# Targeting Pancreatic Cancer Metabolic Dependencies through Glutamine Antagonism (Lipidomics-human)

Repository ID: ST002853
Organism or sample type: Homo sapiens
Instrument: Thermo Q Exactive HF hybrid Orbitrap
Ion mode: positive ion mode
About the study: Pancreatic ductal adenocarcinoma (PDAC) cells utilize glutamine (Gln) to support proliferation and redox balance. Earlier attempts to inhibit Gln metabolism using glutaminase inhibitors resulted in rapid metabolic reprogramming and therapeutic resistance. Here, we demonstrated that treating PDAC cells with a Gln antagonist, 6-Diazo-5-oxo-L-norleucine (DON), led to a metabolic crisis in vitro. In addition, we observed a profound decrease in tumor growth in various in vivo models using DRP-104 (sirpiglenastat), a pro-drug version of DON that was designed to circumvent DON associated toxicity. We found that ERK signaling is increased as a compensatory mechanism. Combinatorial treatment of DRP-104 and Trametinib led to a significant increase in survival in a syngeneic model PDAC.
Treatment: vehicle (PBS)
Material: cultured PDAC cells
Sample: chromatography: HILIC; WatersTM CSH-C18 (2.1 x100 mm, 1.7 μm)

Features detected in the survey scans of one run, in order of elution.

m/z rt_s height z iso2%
253.216 160 8.0e4 - -
336.232 160 6.1e4 - -
149.056 162 1.7e5 - -
236.113 162 1.3e5 - -
485.917 162 1.3e5 - -
286.274 162 1.2e5 - -
300.384 162 1.1e5 - -
277.179 162 1.0e5 - -
396.331 162 1.0e5 - -
239.128 162 1.0e5 - -
158.096 162 9.9e4 - -
102.092 162 9.7e4 - -
359.211 162 9.3e4 - -
329.005 162 8.6e4 - -
103.055 162 8.3e4 - -
486.091 162 6.5e4 - -
293.211 162 5.6e4 - -
203.106 162 5.4e4 - -
321.261 162 5.4e4 - -
209.117 164 1.6e5 - -
249.112 164 1.6e5 - -
701.558 164 1.5e5 - -
346.274 164 1.5e5 - -
121.521 164 1.4e5 - -
442.337 164 1.4e5 - -
288.013 164 1.4e5 - -
345.232 164 1.3e5 - -
508.180 164 1.3e5 - -
314.247 164 1.3e5 - -
221.117 164 1.2e5 - -
394.146 164 1.2e5 - -
292.263 164 1.2e5 - -
157.170 164 1.2e5 - -
121.433 164 1.2e5 - -
270.185 164 1.1e5 - -
133.065 164 1.0e5 - -
355.216 164 1.0e5 - -
161.096 164 9.4e4 - -
77.769 164 9.3e4 - -
766.536 164 9.2e4 - -
500.378 164 8.9e4 - -
399.227 164 8.9e4 - -
813.682 164 8.7e4 - -
313.236 164 8.7e4 - -
314.268 164 8.7e4 - -
228.232 164 8.6e4 - -
297.242 164 8.5e4 - -
128.071 164 8.3e4 - -
249.171 164 8.0e4 - -
384.243 164 8.0e4 - -
458.234 164 7.5e4 - -
195.065 164 7.3e4 - -
302.196 164 7.2e4 - -
131.086 164 5.9e4 - -
412.179 164 5.8e4 - -
436.399 164 5.7e4 - -
77.779 164 5.5e4 - -
293.114 164 5.3e4 - -
194.140 166 1.8e5 - -
93.070 166 1.7e5 - -
278.248 166 1.7e5 - -
246.098 166 1.6e5 - -
302.232 166 1.5e5 - -
328.154 166 1.3e5 - -
485.357 166 1.3e5 - -
95.086 166 1.2e5 - -
675.542 166 9.5e4 - -
367.269 166 9.0e4 - -
273.997 166 8.8e4 - -
345.196 166 8.5e4 - -
524.298 166 8.3e4 - -
355.367 166 8.1e4 - -
217.159 166 7.5e4 - -
260.164 166 7.0e4 - -
780.551 166 6.6e4 - -
235.133 166 6.3e4 - -
235.169 166 6.1e4 - -
223.169 166 5.3e4 - -
300.232 167 1.8e5 - -
218.067 167 1.7e5 - -
246.149 167 1.4e5 - -
148.990 167 1.3e5 - -
387.044 167 1.3e5 - -
159.065 167 1.2e5 - -
291.185 167 1.0e5 - -
409.161 167 9.2e4 - -
135.117 167 8.9e4 - -
331.109 167 7.8e4 - -
292.202 167 7.6e4 - -
283.117 167 7.5e4 - -
754.535 167 6.6e4 - -
162.091 167 6.4e4 - -
77.762 167 5.9e4 - -
219.174 167 5.8e4 - -
267.185 169 1.0e5 - -
163.075 169 8.4e4 - -
297.073 169 8.2e4 - -
214.180 169 7.8e4 - -
118.086 169 7.3e4 - -
121.101 169 6.4e4 - -
293.164 169 5.9e4 - -
200.164 169 5.6e4 - -
193.159 169 5.2e4 - -
181.122 169 4.9e4 - -
290.101 170 1.3e5 - -
327.337 170 8.8e4 - -
385.987 170 7.9e4 - -
244.227 170 7.0e4 - -
524.370 170 6.3e4 - -
178.614 170 5.6e4 - -
257.057 170 3.9e4 - -
300.066 172 1.5e5 - -
508.375 172 1.4e5 - -
109.101 172 9.9e4 - -
158.154 172 8.6e4 - -
216.138 172 7.2e4 - -
464.313 172 5.2e4 - -
77.754 172 5.0e4 - -
242.211 172 4.3e4 - -
207.159 174 1.7e5 - -
203.121 174 1.6e5 - -
172.170 174 1.5e5 - -
163.112 174 8.6e4 - -
482.323 174 7.4e4 - -
480.344 174 6.9e4 - -
286.180 174 6.8e4 - -
163.133 174 6.7e4 - -
276.138 174 6.7e4 - -
194.096 174 6.6e4 - -
310.230 174 6.3e4 - -
206.117 174 5.8e4 - -
251.127 174 5.0e4 - -
228.138 174 5.0e4 - -
239.031 175 1.3e5 - -
319.180 175 1.2e5 - -
149.060 175 1.2e5 - -
224.128 175 8.5e4 - -
357.955 175 8.3e4 - -
220.133 175 7.8e4 - -
314.138 175 7.2e4 - -
151.112 175 5.9e4 - -
466.328 175 5.2e4 - -
170.129 175 5.1e4 - -
174.170 175 4.9e4 - -
217.122 175 4.7e4 - -
143.118 175 3.7e4 - -
164.083 177 1.3e5 - -
187.144 177 1.2e5 - -
77.767 177 8.9e4 - -
204.138 177 7.6e4 - -
724.526 177 6.0e4 - -
510.391 177 5.1e4 - -
226.193 177 4.9e4 - -
171.189 178 1.3e5 - -
219.062 178 1.1e5 - -
216.196 178 9.4e4 - -
225.257 178 9.3e4 - -
83.086 178 8.4e4 - -
161.060 178 6.5e4 - -
176.107 178 5.6e4 - -
261.072 178 4.8e4 - -
204.102 178 4.7e4 - -
270.112 179 1.2e5 - -
182.118 179 1.1e5 - -
86.007 179 1.1e5 - -
360.977 179 9.7e4 - -
352.159 179 8.0e4 - -
452.276 179 7.7e4 - -
225.136 179 7.7e4 - -
214.126 179 7.4e4 - -
198.058 179 5.8e4 - -
279.133 179 5.8e4 - -
468.307 180 1.7e5 1 -
257.106 180 1.5e5 - -
220.144 180 1.4e5 - -
336.119 180 1.4e5 - -
89.072 180 1.2e5 - -
144.102 180 1.1e5 - -
454.291 180 1.1e5 - -
295.057 180 1.0e5 - -
155.154 180 9.1e4 - -
241.154 180 9.1e4 - -
495.326 180 9.0e4 - -
267.181 180 6.3e4 - -
279.093 180 5.6e4 - -
131.081 180 5.2e4 - -
245.095 180 4.9e4 - -
257.164 180 4.8e4 - -
100.113 180 4.3e4 - -
188.164 180 4.1e4 - -
214.157 182 1.8e5 - -
203.085 182 1.5e5 - -
183.102 182 1.3e5 - -
121.456 182 1.2e5 - -
200.085 182 9.5e4 - -
158.075 182 8.7e4 - -
207.989 182 6.8e4 - -
172.147 182 6.7e4 - -
337.215 182 5.7e4 - -
476.305 182 5.3e4 - -
253.046 183 1.1e5 - -
77.757 183 1.0e5 - -
218.081 183 8.7e4 - -
198.185 183 7.4e4 - -
284.196 183 6.6e4 - -
237.123 183 5.4e4 - -
207.124 183 4.8e4 - -
115.054 183 4.2e4 - -
208.133 183 4.0e4 - -
186.091 184 5.0e4 - -
270.127 184 4.1e4 - -
90.056 184 3.1e4 - -
115.087 186 1.5e5 - -
237.015 186 1.4e5 - -
228.105 186 1.4e5 - -
176.071 186 1.3e5 - -
157.097 186 1.2e5 - -
121.500 186 8.1e4 - -
432.279 186 7.6e4 - -
224.092 186 7.0e4 - -
217.118 186 6.9e4 - -
228.116 186 6.5e4 - -
207.113 186 6.3e4 - -
354.409 186 5.6e4 - -
161.074 186 5.4e4 - -
289.248 186 5.2e4 - -
180.175 186 4.9e4 - -
121.522 186 4.6e4 - -
165.102 186 4.3e4 - -
186.149 186 4.1e4 - -
286.143 186 3.6e4 - -
227.139 186 3.6e4 - -
265.046 186 3.1e4 - -
253.979 187 1.6e5 - -
211.123 187 1.5e5 - -
388.253 187 1.2e5 - -
369.351 187 9.5e4 - -
190.090 187 6.6e4 - -
180.067 187 6.5e4 - -
364.190 187 6.3e4 - -
197.129 187 6.3e4 - -
323.206 187 6.2e4 - -
146.118 187 5.6e4 - -
179.118 187 5.4e4 - -
218.139 187 5.0e4 - -
243.170 187 4.6e4 - -
210.113 187 3.9e4 - -
130.050 187 3.7e4 - -
217.155 187 3.6e4 - -
201.160 187 3.4e4 - -
186.095 188 1.6e5 - -
361.985 188 1.2e5 - -
211.144 188 1.1e5 - -
136.087 188 1.0e5 - -
229.118 188 7.5e4 - -
256.706 188 6.8e4 - -
154.097 188 6.0e4 - -
121.434 188 4.5e4 - -
186.076 188 3.4e4 - -
117.091 190 6.5e4 - -
238.035 190 6.5e4 - -
77.735 190 6.1e4 - -
77.723 190 4.3e4 - -
128.107 191 1.7e5 - -
164.074 191 1.5e5 - -
114.055 191 9.3e4 - -
73.066 191 6.9e4 - -
203.139 191 6.4e4 - -
371.254 191 5.2e4 - -
221.133 191 4.1e4 - -
229.086 192 1.5e5 - -
327.201 192 1.2e5 - -
212.165 192 1.1e5 - -
248.128 192 8.3e4 - -
197.003 192 7.2e4 - -
204.087 192 7.0e4 - -
72.045 192 6.9e4 - -
77.758 192 5.5e4 - -
131.118 192 4.9e4 - -
230.175 192 4.9e4 - -
271.176 192 4.5e4 - -
184.133 192 4.1e4 - -
205.170 192 4.0e4 - -
138.055 192 3.8e4 - -
366.139 192 3.2e4 - -
383.734 192 3.0e4 - -
657.234 192 3.0e4 - -
274.091 192 2.9e4 - -
180.102 193 1.4e5 - -
151.123 193 1.3e5 - -
208.076 193 1.1e5 - -
202.050 193 5.9e4 - -
219.113 193 5.5e4 - -
111.117 193 4.2e4 - -
253.164 193 4.0e4 - -
169.134 193 3.8e4 - -
185.129 193 3.6e4 - -
236.149 193 3.5e4 - -
126.091 193 3.3e4 - -
212.139 195 1.3e5 - -
208.097 195 9.5e4 - -
202.086 195 6.1e4 - -
160.039 195 6.0e4 - -
137.081 195 5.3e4 - -
165.139 195 4.5e4 - -
170.081 195 4.0e4 - -
185.092 195 3.8e4 - -
218.096 195 3.4e4 - -
305.156 195 3.0e4 - -
204.069 195 2.7e4 - -
179.107 195 2.3e4 - -
230.150 196 1.8e5 - -
133.086 196 1.6e5 - -
265.164 196 1.5e5 - -
180.081 196 1.5e5 - -
276.123 196 1.5e5 - -
161.129 196 1.3e5 - -
89.060 196 1.3e5 - -
177.112 196 1.3e5 - -
229.155 196 1.2e5 - -
387.718 196 1.0e5 2 -
198.149 196 1.0e5 - -
173.129 196 1.0e5 - -
111.092 196 9.8e4 - -
219.077 196 7.1e4 - -
136.076 196 6.8e4 - -
184.060 196 6.5e4 - -
168.066 196 6.3e4 - -
216.159 196 6.2e4 - -
255.025 196 5.8e4 - -
272.160 196 5.8e4 - -
193.134 196 5.4e4 - -
209.138 196 5.2e4 - -
128.071 196 5.2e4 - -
195.088 196 4.8e4 - -
181.065 196 4.8e4 - -
143.082 196 4.7e4 - -
225.999 196 4.6e4 - -
211.119 196 4.0e4 - -
453.342 196 3.8e4 - -
156.102 196 3.6e4 - -
171.138 196 3.5e4 - -
183.113 196 3.5e4 - -
137.060 196 3.1e4 - -
188.139 196 3.1e4 - -
265.129 196 3.1e4 - -
155.107 196 3.0e4 - -
142.123 196 3.0e4 - -
151.087 196 2.6e4 - -
284.206 196 2.6e4 - -
259.032 196 2.6e4 - -
121.029 196 2.3e4 - -
98.061 196 2.3e4 - -
153.091 196 2.3e4 - -
221.117 196 2.2e4 - -
198.113 196 2.1e4 - -
192.102 198 1.0e5 - -
166.098 198 1.0e5 - -
196.097 198 1.0e5 - -
174.149 198 9.5e4 - -
261.130 198 9.1e4 - -
167.107 198 8.7e4 - -
121.457 198 5.9e4 - -
288.013 198 5.3e4 - -
212.020 198 4.7e4 - -
174.113 198 4.7e4 - -
201.112 198 4.4e4 - -
165.091 198 4.1e4 - -
213.124 198 3.6e4 - -
121.478 198 3.6e4 - -
340.259 198 3.2e4 - -
277.094 198 3.0e4 - -
169.108 198 3.0e4 - -
218.157 198 3.0e4 - -
97.065 198 2.8e4 - -
257.149 198 2.7e4 - -
126.055 198 2.5e4 - -
244.165 198 2.5e4 - -
133.080 198 2.3e4 - -
109.065 198 2.2e4 - -
279.143 198 2.2e4 - -
127.087 198 2.2e4 - -
243.134 198 2.1e4 - -
402.212 199 7.3e4 - -
212.038 199 7.1e4 - -
186.113 199 5.9e4 - -
307.114 199 3.7e4 - -
326.979 199 3.6e4 - -
154.086 199 2.6e4 - -
261.121 199 2.6e4 - -
169.086 199 2.6e4 - -
342.263 199 2.4e4 - -
190.050 199 2.0e4 - -
174.092 201 8.9e4 - -
150.055 201 6.9e4 - -
199.054 201 4.0e4 - -
214.099 201 3.6e4 - -
216.134 201 2.8e4 - -
298.274 201 2.6e4 - -
165.076 201 2.5e4 - -
